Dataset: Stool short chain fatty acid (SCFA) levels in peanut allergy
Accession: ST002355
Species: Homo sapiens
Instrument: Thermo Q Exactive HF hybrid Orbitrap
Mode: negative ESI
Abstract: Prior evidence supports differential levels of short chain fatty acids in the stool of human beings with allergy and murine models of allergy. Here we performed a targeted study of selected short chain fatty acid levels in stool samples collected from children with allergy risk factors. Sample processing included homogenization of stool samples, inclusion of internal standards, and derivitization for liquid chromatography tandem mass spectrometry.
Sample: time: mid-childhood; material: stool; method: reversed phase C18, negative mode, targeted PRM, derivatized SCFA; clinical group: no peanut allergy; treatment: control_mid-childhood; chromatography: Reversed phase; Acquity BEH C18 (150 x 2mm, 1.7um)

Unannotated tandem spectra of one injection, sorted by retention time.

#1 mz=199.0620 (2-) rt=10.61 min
172.0474,100%
106.0399,94%
172.0643,88%
199.0621,76%
157.0503,67%
130.0398,66%
145.0393,59%
65.0133,53%
145.0511,47%
66.0084,46%
159.0544,38%
91.0289,35%
121.0505,34%
171.0663,28%
158.0346,26%
131.0350,24%
129.0444,22%
105.0448,22%
65.9973,20%
144.0552,20%
172.0872,20%
133.0505,19%
92.0242,18%
156.0557,18%
119.0239,15%
142.0399,15%
118.0397,14%
116.0242,14%
158.0469,14%
132.0553,13%
82.0397,11%
90.0085,10%
92.3348,9%
79.0289,9%
89.0131,9%
217.2507,9%

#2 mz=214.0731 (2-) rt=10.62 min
187.0618,100%
160.0505,59%
214.0733,59%
106.0399,50%
65.0133,32%
144.0551,32%
172.0635,27%
130.0401,26%
171.0664,25%
146.0347,22%
82.0400,22%
145.0507,22%
157.0512,21%
105.0447,19%
118.0400,19%
132.0558,19%
173.0459,18%
92.0241,17%
134.0346,16%
187.0982,15%
159.0666,14%
172.0499,14%
91.0289,14%
65.9971,14%
186.0772,13%
122.0347,13%
133.0390,13%
121.0507,12%
173.0823,12%
148.0502,12%
109.0393,11%
119.0235,11%
131.0354,11%
120.0554,10%
83.0238,10%
142.0397,10%

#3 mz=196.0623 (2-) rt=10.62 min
169.0511,100%
196.0620,90%
142.0401,74%
123.0555,25%
65.0133,22%
130.0398,22%
109.0392,18%
106.0399,14%
154.0401,12%
91.0286,12%
89.0131,12%
82.0399,10%
97.0392,9%
154.0273,9%
116.0239,9%
155.0341,8%
150.0664,7%
129.0317,6%
83.0241,6%
128.0235,6%
58.0285,6%
68.0131,6%
115.0290,5%
96.1964,5%
153.0331,5%
65.9971,5%
151.0502,5%
171.3715,5%
66.0088,4%
50.7737,4%
51.5685,4%
56.4449,4%
55.0487,4%

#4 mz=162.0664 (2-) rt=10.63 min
162.0655,100%
135.0554,92%
120.0554,73%
65.0133,51%
121.0396,50%
121.0509,42%
91.0289,33%
67.0289,31%
132.0558,26%
81.0444,24%
136.0506,22%
82.0398,21%
65.9971,21%
135.0664,19%
68.0130,15%
105.0447,14%
93.0447,14%
135.0187,13%
134.0349,13%
92.0243,13%
94.0400,12%
119.0479,12%
107.0241,11%
66.0086,11%
94.0286,11%
109.0395,11%
135.0299,10%
120.0441,10%
66.0337,10%
119.0604,10%
106.0400,10%
93.0083,9%
82.0286,9%
118.0401,9%
117.0447,8%
147.0420,8%

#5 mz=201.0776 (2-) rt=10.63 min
174.0641,100%
201.0759,79%
65.0133,44%
132.0554,43%
82.0399,36%
160.0502,35%
147.0551,35%
133.0395,33%
174.0787,31%
106.0401,29%
91.0289,28%
159.0665,27%
66.0086,26%
105.0448,22%
147.0668,20%
65.9974,20%
142.0397,20%
81.0446,19%
121.0397,18%
119.0238,17%
121.0504,16%
144.0552,16%
156.0553,16%
148.0503,15%
131.0601,14%
161.0578,14%
92.0242,14%
120.0555,14%
130.0402,13%
133.0506,12%
158.0716,12%
171.0663,12%
118.0397,12%
174.0298,11%
146.0346,11%
117.0449,10%

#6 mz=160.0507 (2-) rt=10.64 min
133.0505,100%
133.0392,53%
160.0500,33%
91.0289,27%
65.0132,17%
119.0240,17%
106.0400,16%
118.0394,11%
120.0426,10%
132.0555,10%
66.0084,9%
65.9973,8%
120.0313,7%
92.0242,7%
130.0400,7%
105.0446,6%
118.0286,5%
81.0446,5%
82.0400,5%
142.0405,5%
117.0443,4%
131.9835,4%
89.0129,3%
67.0290,3%

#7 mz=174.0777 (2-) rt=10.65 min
146.9601,100%
147.0664,95%
132.0555,82%
134.0586,63%
65.0133,62%
106.0400,51%
133.0507,44%
147.0548,40%
82.0398,36%
133.0391,35%
91.0290,34%
105.0445,30%
66.0084,26%
118.9656,24%
174.0785,21%
147.0302,18%
131.0349,18%
92.0240,15%
147.0181,15%
65.9972,15%
120.0553,13%
121.0505,12%
81.0446,12%
120.0189,12%
108.0551,11%
121.0395,10%
68.0129,10%
119.0236,9%
156.0556,9%
146.0710,9%
109.0396,8%
107.0236,7%
120.0429,7%
132.0308,7%
130.0398,7%
134.0343,7%

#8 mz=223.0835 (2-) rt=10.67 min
196.0627,100%
169.0517,51%
181.0511,40%
130.0398,35%
106.0400,28%
142.0401,27%
109.0397,27%
65.0134,25%
158.0466,20%
83.0238,17%
182.0462,16%
157.0512,15%
171.0659,13%
82.0403,13%
166.0613,12%
131.0354,11%
97.0395,11%
136.0504,10%
129.0322,10%
92.0243,10%
154.0407,9%
123.0553,9%
89.0135,9%
90.0088,9%
117.6656,9%
67.0289,9%
150.0666,9%
91.0290,8%
93.0454,8%
116.0248,8%
95.0240,8%
88.8213,8%
110.0233,8%
95.3689,8%
103.6888,8%
237.8024,8%

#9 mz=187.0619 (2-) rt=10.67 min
160.0503,100%
187.0608,57%
121.0507,44%
133.0392,41%
65.0133,26%
145.0505,24%
91.0290,20%
106.0400,17%
132.0559,16%
146.0350,16%
119.0237,15%
118.0400,14%
130.0402,13%
66.0085,13%
65.9974,12%
133.0505,12%
147.0431,12%
144.0554,11%
105.0443,10%
157.0504,10%
117.0444,9%
146.0709,9%
142.0393,9%
107.0236,8%
134.0343,8%
81.0443,7%
122.0538,7%
120.0553,7%
68.0127,7%
145.0390,6%
116.0241,5%
82.0400,5%
92.0242,5%
89.0128,5%
172.0376,5%
159.0664,5%

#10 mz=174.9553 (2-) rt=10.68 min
146.9602,100%
148.0505,58%
134.0349,31%
133.0395,25%
118.9651,22%
65.0133,21%
106.0399,18%
121.0395,14%
91.0290,13%
132.0555,13%
133.0509,12%
105.0446,11%
174.9555,10%
107.0238,10%
157.0506,9%
65.9973,8%
93.0083,8%
118.0401,8%
92.0240,7%
68.0130,7%
82.0398,7%
145.0505,6%
147.0662,6%
81.0445,5%
120.0556,5%
122.0351,5%
67.0290,4%
130.0400,4%
66.0087,4%
95.0239,4%
102.9703,4%
109.0396,3%
135.0426,3%

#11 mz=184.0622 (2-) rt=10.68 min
157.0508,100%
130.0398,19%
65.0133,19%
184.0631,17%
144.0428,10%
115.0289,8%
106.0398,7%
116.0243,6%
91.0288,6%
142.0398,5%
143.0348,5%
156.0560,3%

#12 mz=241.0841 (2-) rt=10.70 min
106.0397,100%
214.0738,87%
187.0614,55%
65.0131,53%
241.0833,48%
157.0510,41%
171.0668,41%
132.0555,38%
82.0399,32%
122.0348,27%
133.0503,26%
148.0504,26%
144.0553,25%
172.0631,23%
120.0552,23%
130.0396,22%
198.0782,22%
199.0603,20%
146.0713,20%
118.0399,20%
159.0667,20%
147.0666,19%
172.0490,19%
66.0085,19%
134.0345,19%
83.0237,19%
68.0126,19%
105.0442,18%
91.0286,18%
65.9973,18%
121.0504,17%
214.1089,16%
201.0645,16%
161.0452,15%
146.0348,15%
109.0400,14%

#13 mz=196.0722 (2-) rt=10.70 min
169.0510,100%
142.0399,75%
65.0132,25%
123.0552,25%
130.0401,24%
109.0396,19%
91.0288,13%
131.0355,11%
154.0397,10%
97.0391,9%
144.0560,9%
155.0347,9%
106.0401,9%
116.0245,8%
66.0088,7%
156.0433,6%
115.0289,6%
83.0243,5%
129.0317,5%
125.0347,5%
150.0659,5%
90.0084,4%

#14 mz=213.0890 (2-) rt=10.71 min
171.0671,100%
186.0784,61%
106.0400,47%
186.0649,43%
213.0893,40%
65.0133,38%
159.0678,35%
120.0552,35%
83.0241,34%
144.0555,32%
121.0507,32%
130.0402,30%
66.0085,30%
159.0533,28%
132.0561,27%
147.0668,26%
118.0399,18%
145.0504,18%
172.0627,17%
105.0445,16%
92.0240,15%
133.0508,14%
82.0397,14%
91.0288,14%
145.0392,14%
172.0486,12%
186.0473,11%
81.0444,10%
133.0402,10%
107.0351,9%
65.9971,9%
117.6631,9%
117.0446,9%
185.0831,9%
156.0551,8%
146.0460,8%

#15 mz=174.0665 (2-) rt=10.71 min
146.9602,100%
147.0666,94%
132.0552,81%
174.0643,62%
65.0132,58%
134.0587,56%
82.0398,44%
106.0400,43%
91.0289,39%
133.0508,39%
147.0549,38%
133.0394,33%
105.0448,32%
66.0085,25%
147.0303,20%
118.9649,20%
146.0713,18%
120.0553,17%
65.9974,15%
92.0240,14%
131.0352,13%
121.0506,12%
108.0551,12%
120.0187,12%
107.0354,11%
119.0238,10%
147.0184,9%
81.0446,9%
156.0556,9%
134.0348,8%
120.0274,8%
120.0445,7%
109.0402,7%
79.0288,7%
132.0317,7%
104.0244,7%

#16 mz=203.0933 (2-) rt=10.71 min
106.0400,100%
203.0924,88%
161.0829,77%
132.0558,76%
176.0441,75%
134.0345,74%
133.0506,74%
176.0817,74%
120.0556,66%
162.0659,66%
82.0396,59%
65.0131,58%
109.0390,51%
133.0393,47%
121.0394,46%
149.0345,46%
65.9973,46%
81.0445,41%
105.0444,39%
148.0502,38%
91.0289,35%
161.0457,35%
160.0498,33%
119.0235,33%
67.0290,32%
134.0704,31%
175.0616,31%
66.0084,30%
68.0127,30%
135.0545,29%
121.0491,29%
149.0707,28%
123.0548,28%
130.0397,27%
176.0658,26%
136.0508,26%

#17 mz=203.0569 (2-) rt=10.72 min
133.0508,100%
132.0555,100%
106.0398,99%
176.0800,99%
176.0442,98%
65.9973,94%
120.0556,91%
203.0552,91%
134.0345,89%
161.0824,89%
82.0398,88%
133.0394,86%
65.0132,85%
81.0445,74%
91.0285,72%
148.0505,61%
105.0445,61%
121.0394,60%
83.0238,57%
162.0657,56%
130.0400,52%
149.0344,51%
107.0238,50%
134.0710,48%
66.0086,47%
109.0396,47%
176.0619,47%
108.0554,46%
160.0503,45%
93.0084,41%
175.0617,40%
121.0503,40%
119.0235,38%
161.0458,38%
68.0128,36%
135.0551,35%

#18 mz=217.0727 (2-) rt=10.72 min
82.0398,100%
106.0395,92%
175.0617,80%
148.0505,79%
217.0731,77%
190.0612,68%
65.0134,57%
147.0668,56%
134.0350,54%
133.0509,51%
133.0396,51%
107.0238,49%
91.0290,47%
65.9973,47%
68.0131,45%
121.0398,43%
83.0240,40%
163.0498,40%
160.0503,38%
122.0349,38%
105.0448,36%
132.0551,35%
66.0086,35%
81.0447,34%
190.0771,32%
146.0346,32%
109.0396,32%
119.0244,30%
92.0245,30%
121.0509,29%
163.0628,29%
146.0713,28%
95.0240,27%
67.0291,27%
174.0655,26%
137.0349,26%

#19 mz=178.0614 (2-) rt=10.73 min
82.0398,100%
109.0395,77%
178.0611,75%
151.0499,71%
136.0505,61%
121.0395,45%
151.0618,44%
81.0446,43%
65.9971,43%
137.0355,39%
65.0132,38%
119.0240,36%
160.0509,35%
135.0553,31%
107.0239,28%
108.0555,28%
106.0400,28%
148.0505,27%
110.0348,27%
83.0240,26%
124.0505,25%
105.0446,25%
67.0291,24%
68.0130,24%
121.0506,24%
135.0666,23%
133.0395,23%
82.0286,21%
118.0400,20%
95.0237,20%
123.0553,19%
97.0393,18%
94.0401,17%
66.0085,17%
150.0658,17%
124.0397,17%

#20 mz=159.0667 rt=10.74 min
132.0555,100%
159.0667,78%
106.0399,44%
118.0398,36%
65.0133,24%
119.0478,22%
130.9826,21%
91.0288,14%
89.0132,10%
90.0337,8%
105.0444,8%
132.0201,7%
144.0427,7%
116.0243,6%
77.0132,6%
102.9876,6%
114.9878,6%
117.0448,6%
86.9924,5%
81.0446,5%
68.0128,4%
66.0085,4%
90.0086,4%
104.0242,4%
67.0289,3%
65.9971,3%

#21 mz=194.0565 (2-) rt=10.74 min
91.0290,100%
68.0129,65%
121.0396,48%
167.0339,38%
82.0401,29%
124.0503,25%
83.0239,19%
109.0398,18%
110.0350,17%
140.0245,16%
123.0555,15%
97.0394,14%
125.0346,12%
67.0292,12%
106.0403,12%
65.0132,12%
152.0449,12%
151.0614,11%
81.0447,11%
98.0350,11%
98.0235,11%
151.0491,10%
154.0276,10%
167.0591,10%
58.0287,9%
110.0237,9%
94.0288,8%
121.0489,8%
135.0559,8%
137.0348,7%
164.0447,7%
107.0242,7%
123.0193,7%
150.0655,7%
122.0347,7%
153.0654,7%

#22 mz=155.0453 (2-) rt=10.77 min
128.0242,100%
101.0134,47%
112.0505,28%
65.0132,26%
89.0130,22%
58.0285,21%
82.0398,21%
83.0239,16%
84.0441,14%
68.0130,14%
113.0348,14%
110.0341,14%
90.0085,14%
112.0387,13%
84.0076,13%
67.0292,12%
95.0242,12%
85.0393,11%
96.0075,11%
110.0233,11%
132.8913,10%
98.0348,10%
52.8961,10%
125.0337,9%
60.1423,8%
55.5658,8%
68.2591,8%
57.4642,8%

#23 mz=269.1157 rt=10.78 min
106.0398,100%
242.1045,98%
269.1160,87%
65.0133,72%
132.0561,58%
160.0500,52%
65.9974,48%
66.0085,46%
82.0398,45%
185.0830,39%
215.0946,39%
81.0448,38%
133.0390,37%
83.0236,36%
119.0347,35%
91.0293,35%
174.0669,31%

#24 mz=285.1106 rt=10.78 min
106.0398,100%
83.0239,76%
285.1090,75%
82.0398,68%
187.0605,48%
132.0550,46%
258.1007,44%
65.0137,43%
66.0086,42%
148.0501,41%
144.0546,40%
262.2314,40%
109.0395,39%
121.0493,34%
65.9974,34%
54.0223,33%
74.8994,30%

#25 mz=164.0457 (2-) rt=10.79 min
82.0399,100%
122.0345,91%
137.0349,86%
91.0289,80%
164.0447,71%
65.9973,66%
121.0506,60%
83.0239,55%
95.0240,49%
81.0447,47%
122.0549,39%
121.0394,39%
65.0133,36%
120.0554,34%
136.0507,34%
66.0085,29%
122.0711,28%
137.0553,28%
123.0554,27%
109.0397,27%
67.0288,27%
94.0397,26%
105.0446,26%
68.0130,25%
119.0241,24%
94.0286,20%
106.0395,20%
83.0429,20%
107.0239,20%
82.0283,19%
134.0348,19%
146.0347,19%
97.0391,18%
123.0185,15%
98.0346,15%
93.0079,14%

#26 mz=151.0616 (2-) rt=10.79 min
83.0238,100%
109.0396,97%
124.0504,64%
82.0398,57%
81.0446,39%
110.0349,39%
67.0290,36%
151.0619,34%
110.0236,33%
94.0398,26%
82.0287,26%
108.0555,25%
123.0552,25%
65.0134,23%
66.0087,21%
121.0511,20%
65.9973,19%
68.0130,18%
133.0397,14%
109.0584,14%
121.0399,14%
80.0494,13%
68.0241,13%
92.0238,13%
66.0338,12%
109.0508,12%
124.0399,12%
106.0402,12%
133.0504,12%
97.0399,12%
95.0239,11%
134.0349,11%
110.0428,10%
122.0350,10%
108.0190,10%
108.0447,10%

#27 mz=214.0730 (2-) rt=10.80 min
187.0617,100%
160.0504,59%
214.0729,51%
106.0398,40%
65.0132,28%
144.0557,28%
130.0401,25%
171.0668,23%
173.0455,20%
145.0510,19%
82.0397,18%
157.0511,18%
146.0355,18%
172.0636,17%
134.0345,16%
187.0979,15%
132.0555,14%
172.0503,14%
186.0774,13%
105.0445,12%
173.0826,12%
119.0237,12%
109.0395,12%
65.9973,11%
148.0501,11%
118.0398,10%
107.0238,10%
159.0666,9%
146.0716,9%
91.0289,9%
120.0551,9%
121.0508,9%
145.0392,9%
141.0663,9%
142.0402,8%
66.0085,8%

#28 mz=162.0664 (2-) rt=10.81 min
162.0654,100%
135.0549,91%
120.0554,82%
121.0392,54%
121.0505,52%
65.0133,50%
91.0290,32%
81.0444,31%
132.0554,25%
135.0664,24%
65.9974,23%
136.0505,22%
82.0398,21%
67.0290,21%
109.0396,20%
105.0443,17%
68.0128,16%
94.0397,15%
134.0347,15%
119.0598,14%
92.0240,14%
106.0396,12%
82.0283,12%
66.0084,12%
135.0186,11%
93.0442,11%
107.0235,11%
94.0284,11%
119.0235,11%
93.0081,10%
118.0397,10%
108.0439,10%
66.0335,9%
119.0478,9%
95.0236,8%
135.0291,8%

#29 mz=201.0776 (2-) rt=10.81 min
174.0647,100%
201.0757,73%
132.0554,49%
65.0133,42%
160.0504,37%
82.0398,33%
106.0401,27%
147.0548,26%
133.0393,26%
91.0293,24%
159.0670,24%
174.0788,21%
121.0393,20%
66.0085,20%
121.0505,18%
147.0668,17%
105.0443,16%
156.0555,16%
130.0395,16%
133.0505,15%
65.9972,14%
81.0445,14%
144.0552,13%
171.0663,13%
68.0128,13%
142.0399,11%
120.0548,11%
92.0241,11%
161.0580,11%
119.0236,10%
131.0602,10%
146.0711,10%
107.0236,10%
159.0538,8%
148.0504,8%
118.0394,8%

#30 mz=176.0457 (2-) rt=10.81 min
134.0347,100%
65.0133,97%
134.0712,71%
149.0462,60%
106.0398,59%
81.0446,54%
149.0341,50%
82.0398,48%
105.0445,47%
65.9972,46%
176.0433,46%
91.0289,38%
66.0084,37%
107.0239,36%
133.0509,35%
148.0507,32%
122.0350,30%
149.0708,28%
92.0242,27%
68.0129,26%
136.0378,26%
133.0392,25%
135.0553,25%
96.0079,24%
121.0396,24%
67.0289,23%
122.0235,21%
121.0506,21%
82.0288,20%
108.0556,18%
132.0555,17%
149.0815,17%
107.0350,17%
95.0238,15%
108.0192,14%
93.0082,14%
